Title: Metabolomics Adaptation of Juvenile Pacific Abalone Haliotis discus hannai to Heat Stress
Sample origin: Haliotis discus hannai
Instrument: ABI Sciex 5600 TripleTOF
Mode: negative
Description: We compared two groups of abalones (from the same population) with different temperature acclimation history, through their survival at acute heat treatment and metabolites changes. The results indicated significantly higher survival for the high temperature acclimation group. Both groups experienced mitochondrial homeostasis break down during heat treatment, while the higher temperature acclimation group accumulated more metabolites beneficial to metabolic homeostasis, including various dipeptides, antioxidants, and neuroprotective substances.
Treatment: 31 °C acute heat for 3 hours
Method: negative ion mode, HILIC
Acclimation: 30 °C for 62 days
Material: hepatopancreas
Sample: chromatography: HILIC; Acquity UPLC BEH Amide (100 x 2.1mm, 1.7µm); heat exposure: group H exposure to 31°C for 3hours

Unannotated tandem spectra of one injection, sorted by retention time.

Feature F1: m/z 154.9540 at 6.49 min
-----
59.0158, 999
76.9711, 49
-----

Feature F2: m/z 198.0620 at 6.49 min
-----
59.0169, 171
78.9614, 799
79.9548, 171
81.0454, 171
83.0541, 171
94.9899, 200
99.0789, 171
106.0083, 171
111.0085, 200
120.0223, 171
124.0178, 999
126.0339, 171
136.9491, 171
140.0084, 171
153.0771, 171
154.9484, 200
171.0680, 171
-----

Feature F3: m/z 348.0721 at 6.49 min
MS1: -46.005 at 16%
-----
41.9997, 333
44.9975, 285
53.0001, 285
61.9877, 333
69.0023, 333
73.0271, 999
87.0101, 333
88.0448, 285
94.0336, 333
96.0434, 333
96.9600, 285
98.0618, 285
101.0258, 333
110.0260, 333
115.0512, 666
128.9997, 333
145.0616, 333
154.0104, 333
168.0250, 333
170.0439, 333
173.0145, 666
177.0994, 285
181.0655, 285
184.0255, 285
192.0434, 333
193.0321, 333
198.0192, 285
332.0768, 333
-----

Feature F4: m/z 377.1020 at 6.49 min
-----
61.9866, 999
75.0245, 428
79.9586, 428
87.0101, 428
91.0219, 428
96.0447, 999
96.9545, 428
98.0284, 428
100.0479, 428
113.0238, 428
116.9325, 428
119.0328, 428
121.0406, 428
124.0100, 428
137.0725, 428
141.0763, 428
142.0478, 428
144.0630, 500
146.0467, 428
152.9936, 428
159.0652, 428
160.0077, 428
172.0749, 428
188.9285, 500
214.0526, 500
215.0509, 999
224.0479, 500
314.1733, 500
-----

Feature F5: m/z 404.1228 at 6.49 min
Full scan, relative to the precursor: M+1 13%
-----
61.9877, 999
96.9711, 22
-----

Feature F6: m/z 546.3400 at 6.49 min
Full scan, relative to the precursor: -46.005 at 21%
-----
61.9877, 438
73.0295, 45
96.0461, 45
96.9628, 45
100.0113, 45
100.9806, 45
166.0218, 53
175.0222, 45
182.0406, 45
193.0360, 45
202.0739, 45
203.0740, 45
204.0123, 45
221.0667, 45
224.0311, 45
236.1269, 45
237.0867, 45
244.0022, 53
287.9836, 53
305.9998, 53
369.1693, 45
372.8615, 45
396.1326, 45
399.1506, 45
448.0986, 53
483.3138, 999
486.0270, 53
502.1291, 53
-----

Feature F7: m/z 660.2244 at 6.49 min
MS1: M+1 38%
-----
61.9888, 175
69.0058, 75
132.0292, 75
135.0366, 75
141.0212, 75
189.0290, 75
203.0199, 87
207.0120, 87
216.0929, 75
247.0498, 75
256.0247, 75
262.0045, 75
265.1576, 75
273.0368, 75
276.0662, 75
318.1413, 75
325.0970, 75
326.0733, 75
331.9385, 75
354.0740, 75
394.1380, 175
397.1317, 87
483.3045, 175
546.2138, 87
562.2258, 436
580.2279, 999
594.5494, 87
597.4175, 262
-----

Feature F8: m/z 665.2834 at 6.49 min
-----
112.0399, 200
141.0196, 200
154.0558, 200
287.1186, 400
299.0679, 171
301.0494, 200
308.1472, 171
310.7850, 171
321.1311, 999
322.1266, 400
323.1237, 200
449.1166, 200
464.1763, 171
514.9731, 171
523.1534, 171
528.1248, 200
537.2518, 171
545.0748, 200
546.0069, 171
561.1500, 171
563.1825, 171
564.2101, 200
580.2076, 400
597.3901, 400
602.1808, 200
605.1502, 200
621.2655, 400
660.2919, 400
-----

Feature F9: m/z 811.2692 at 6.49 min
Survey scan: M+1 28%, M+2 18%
-----
154.0470, 428
185.0851, 428
192.0434, 428
197.0376, 428
252.0178, 428
255.0678, 428
272.1042, 428
287.1471, 428
297.1123, 428
321.1034, 500
407.1669, 428
421.1514, 428
442.0299, 428
477.0471, 428
489.0804, 428
489.8514, 428
501.2635, 428
534.9805, 428
549.1968, 428
553.0667, 428
569.2719, 428
600.3579, 428
606.2016, 428
625.1140, 428
633.2283, 428
648.1536, 428
665.1976, 999
731.2166, 999
-----

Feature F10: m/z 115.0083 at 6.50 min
-----
43.0213, 999
59.0137, 999
97.0583, 999
97.9283, 999
-----

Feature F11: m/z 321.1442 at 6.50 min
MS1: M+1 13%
-----
42.0006, 90
55.0212, 45
58.0343, 45
59.0115, 999
61.9888, 437
71.0141, 45
72.0099, 90
73.0295, 45
78.9602, 90
83.0093, 90
87.0062, 90
89.0233, 368
96.9642, 90
100.0409, 798
101.0216, 181
115.0437, 90
119.0344, 446
125.0356, 136
126.0197, 45
141.0163, 45
142.0478, 181
146.0501, 45
156.0594, 45
157.0036, 45
160.0593, 90
166.0653, 45
195.0072, 136
200.0494, 181
-----

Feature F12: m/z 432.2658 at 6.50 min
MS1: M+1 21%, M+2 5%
-----
61.9877, 999
-----

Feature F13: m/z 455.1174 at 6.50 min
-----
61.9877, 78
78.9589, 366
96.9711, 999
122.9731, 91
124.0085, 183
166.0110, 274
199.0053, 274
213.0218, 91
219.0863, 91
241.0740, 183
255.0970, 91
268.0281, 91
277.0572, 78
288.0862, 78
294.1404, 78
299.0193, 78
311.2188, 78
312.0200, 78
321.0783, 78
327.2417, 78
328.0812, 78
330.1181, 78
335.1056, 78
341.0329, 91
352.2175, 91
382.0734, 91
437.2390, 91
448.1077, 457
-----

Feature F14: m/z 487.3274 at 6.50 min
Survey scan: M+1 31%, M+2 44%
-----
72.0123, 285
116.9219, 666
124.0085, 333
132.0244, 333
145.0143, 333
154.0628, 285
157.0089, 285
166.1033, 285
169.0504, 285
170.0550, 285
171.0662, 285
187.0365, 333
215.0654, 333
221.0689, 333
271.1778, 285
299.3621, 285
304.1443, 285
306.9742, 285
308.1103, 285
312.1218, 285
321.1161, 285
322.9545, 333
339.1204, 333
343.1382, 285
443.1476, 333
443.2659, 333
455.2637, 333
469.1885, 999
-----

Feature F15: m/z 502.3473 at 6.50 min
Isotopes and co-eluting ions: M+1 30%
-----
59.0115, 47
61.9899, 999
100.0409, 55
101.0258, 110
132.0341, 110
160.0664, 110
179.0234, 55
193.0985, 55
229.0759, 47
338.0033, 55
339.1411, 55
343.1148, 47
348.0051, 47
356.8906, 47
359.9928, 47
370.0367, 47
371.2379, 47
379.0906, 55
382.1146, 47
382.9254, 47
387.1444, 47
388.8773, 47
389.0685, 110
390.0754, 110
392.1709, 47
448.2267, 55
469.2038, 55
487.2858, 110
-----

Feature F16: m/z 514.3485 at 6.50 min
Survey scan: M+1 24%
-----
61.9888, 999
-----

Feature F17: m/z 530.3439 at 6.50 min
-----
61.9877, 999
142.0495, 33
144.0243, 33
193.0321, 33
230.0191, 33
244.0110, 33
254.0073, 33
272.0138, 100
322.9621, 28
337.1848, 28
341.1160, 33
344.1542, 33
354.1005, 28
356.1290, 28
364.0973, 28
368.0740, 28
369.1559, 28
370.2151, 28
370.9970, 28
372.0425, 28
380.0626, 28
452.3359, 66
462.1984, 33
468.3397, 33
485.9868, 33
486.2192, 33
496.1983, 33
512.2153, 33
-----

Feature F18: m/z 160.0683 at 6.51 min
-----
59.0115, 999
61.9910, 856
73.9826, 856
88.0435, 856
90.0152, 856
96.0503, 856
97.9798, 856
-----

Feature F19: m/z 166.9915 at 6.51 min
-----
68.9976, 666
74.9966, 333
76.9650, 333
79.0264, 285
83.0119, 285
89.0101, 285
93.0334, 285
120.9432, 666
121.0545, 285
124.0023, 285
135.9249, 285
148.9773, 999
151.0099, 285
152.0496, 285
-----

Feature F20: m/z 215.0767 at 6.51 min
-----
41.9979, 428
59.0148, 999
61.9866, 500
71.0117, 428
78.9652, 428
83.0106, 428
86.0298, 428
94.0282, 428
102.0553, 428
107.0483, 428
112.9836, 428
115.0438, 428
116.9523, 428
125.0703, 500
127.0964, 428
136.0150, 428
136.9295, 428
138.9795, 428
146.9568, 428
153.1189, 428
154.9432, 500
-----

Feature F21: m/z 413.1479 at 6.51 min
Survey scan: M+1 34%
-----
59.9719, 428
61.9855, 428
78.9203, 428
85.9985, 500
87.0128, 428
89.0247, 500
95.0503, 428
97.0777, 428
98.0285, 428
111.0086, 428
113.0209, 428
125.0828, 500
126.8984, 428
130.0250, 428
138.9960, 428
154.9957, 428
158.0443, 428
171.0056, 428
204.9630, 500
219.0073, 500
240.9955, 428
242.0307, 428
244.0990, 428
246.0856, 428
248.0648, 428
260.0317, 999
341.0746, 500
413.1439, 999
-----

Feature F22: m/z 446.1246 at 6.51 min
-----
61.9888, 999
78.9577, 93
96.9711, 279
124.0070, 93
134.0440, 93
180.9881, 93
182.0199, 93
225.0188, 93
228.0349, 80
243.0331, 279
258.1543, 80
259.1284, 80
264.0217, 80
280.0195, 80
281.9889, 93
300.0312, 93
302.9276, 80
305.0371, 80
309.1745, 80
309.6689, 80
315.0510, 80
316.0820, 80
326.0380, 80
345.0596, 186
383.1263, 93
386.0587, 93
386.2658, 93
428.0929, 186
-----

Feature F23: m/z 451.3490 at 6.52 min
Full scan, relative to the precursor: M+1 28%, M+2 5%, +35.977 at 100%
-----
61.9899, 333
72.9911, 666
78.9153, 333
80.9152, 999
87.0023, 333
124.0117, 333
125.0671, 666
129.0222, 333
133.0145, 333
146.0485, 333
168.0197, 333
216.0600, 666
225.1580, 999
277.0503, 285
282.9833, 285
283.1180, 285
290.0790, 285
293.0136, 285
295.0571, 285
304.0709, 285
305.1550, 285
313.1332, 285
314.1362, 285
316.6569, 285
324.2085, 285
367.2523, 333
388.2458, 333
433.3192, 333
-----

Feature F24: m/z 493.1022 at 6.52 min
-----
59.0126, 999
74.0225, 285
86.0285, 285
111.0248, 285
120.0131, 285
122.9747, 999
137.9872, 285
149.0185, 285
151.0116, 285
154.9940, 285
184.0581, 285
190.0507, 285
192.9951, 285
209.1284, 285
211.0574, 285
216.1055, 285
221.0606, 285
230.1577, 285
236.9678, 285
239.0339, 333
249.0352, 285
252.0693, 333
276.0968, 285
389.0770, 666
433.3250, 333
440.5218, 333
451.3324, 666
453.0926, 333
-----

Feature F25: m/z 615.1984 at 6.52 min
-----
61.9888, 39
78.9577, 34
89.0273, 79
113.0254, 34
122.0368, 34
122.9685, 34
124.0054, 34
145.0110, 79
163.0225, 79
175.0334, 79
179.0648, 39
183.0414, 39
251.0708, 39
273.0347, 999
321.1263, 39
363.0497, 39
382.1862, 39
409.0864, 39
427.0903, 79
434.9736, 39
449.8975, 34
451.0458, 39
455.0930, 34
491.1745, 39
517.1475, 39
535.2377, 39
597.2943, 39
615.1896, 196
-----

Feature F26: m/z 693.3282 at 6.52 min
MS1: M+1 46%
-----
61.9910, 250
87.0049, 214
128.0376, 214
131.0461, 500
141.0113, 214
144.0783, 250
161.0405, 214
171.0461, 214
203.0741, 214
232.9677, 214
244.0836, 214
259.1035, 500
269.0807, 214
285.1172, 250
303.1233, 999
306.2484, 214
310.1092, 214
311.1346, 214
314.9537, 214
318.0438, 214
320.1122, 214
468.9696, 214
489.0776, 214
506.2125, 250
535.0980, 214
589.1072, 250
595.1702, 250
675.2866, 500
-----

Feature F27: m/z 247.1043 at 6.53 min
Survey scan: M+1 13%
-----
59.0126, 999
61.9877, 428
71.0461, 428
72.9935, 428
74.0273, 999
74.9917, 428
79.9586, 428
82.0327, 500
85.0407, 428
102.0568, 428
105.0728, 428
107.0628, 428
109.0789, 428
113.0747, 500
115.0845, 999
128.0312, 428
139.0872, 428
141.0697, 999
142.0814, 428
143.1420, 428
147.0846, 428
159.0795, 428
167.0611, 428
168.9883, 428
175.0762, 428
185.0508, 500
233.1543, 500
-----

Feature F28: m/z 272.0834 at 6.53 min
-----
42.0006, 428
59.0104, 500
61.9877, 428
64.0178, 428
72.0064, 428
72.9347, 428
78.9590, 428
79.9548, 500
83.0477, 428
84.0509, 428
87.0062, 428
97.9325, 428
99.0399, 428
101.0767, 428
110.0070, 428
111.0086, 428
112.0102, 500
113.0239, 428
114.0196, 428
117.0846, 428
118.0277, 428
124.0038, 500
126.0339, 428
127.0362, 428
128.0630, 428
130.0811, 428
156.0578, 500
200.0475, 999
-----

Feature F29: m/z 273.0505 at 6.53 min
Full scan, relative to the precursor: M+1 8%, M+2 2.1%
-----
41.9997, 25
57.9787, 21
59.0126, 192
62.9618, 21
69.0315, 25
71.0129, 25
73.0284, 21
78.0823, 21
78.9590, 999
83.0554, 25
96.9711, 50
99.0105, 21
101.0230, 21
107.0468, 21
110.9849, 951
111.8987, 21
112.1426, 21
113.0373, 21
115.0392, 21
116.9341, 25
125.0608, 25
143.0848, 50
171.1049, 25
195.1545, 25
213.1819, 50
241.0130, 299
252.9894, 25
255.1196, 25
-----

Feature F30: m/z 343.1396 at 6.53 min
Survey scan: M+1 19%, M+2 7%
-----
41.0119, 129
59.0158, 302
61.9932, 151
71.0188, 302
78.9565, 151
79.9586, 129
89.0220, 604
98.0243, 151
113.0224, 302
119.0360, 604
127.0377, 151
130.0891, 453
131.0413, 151
140.0085, 151
142.0546, 151
161.0441, 151
163.0351, 151
200.0475, 151
213.1573, 151
229.1546, 151
240.1281, 151
243.1711, 302
273.0417, 151
281.1777, 151
283.2576, 999
307.1787, 151
325.0365, 151
325.1783, 302
-----
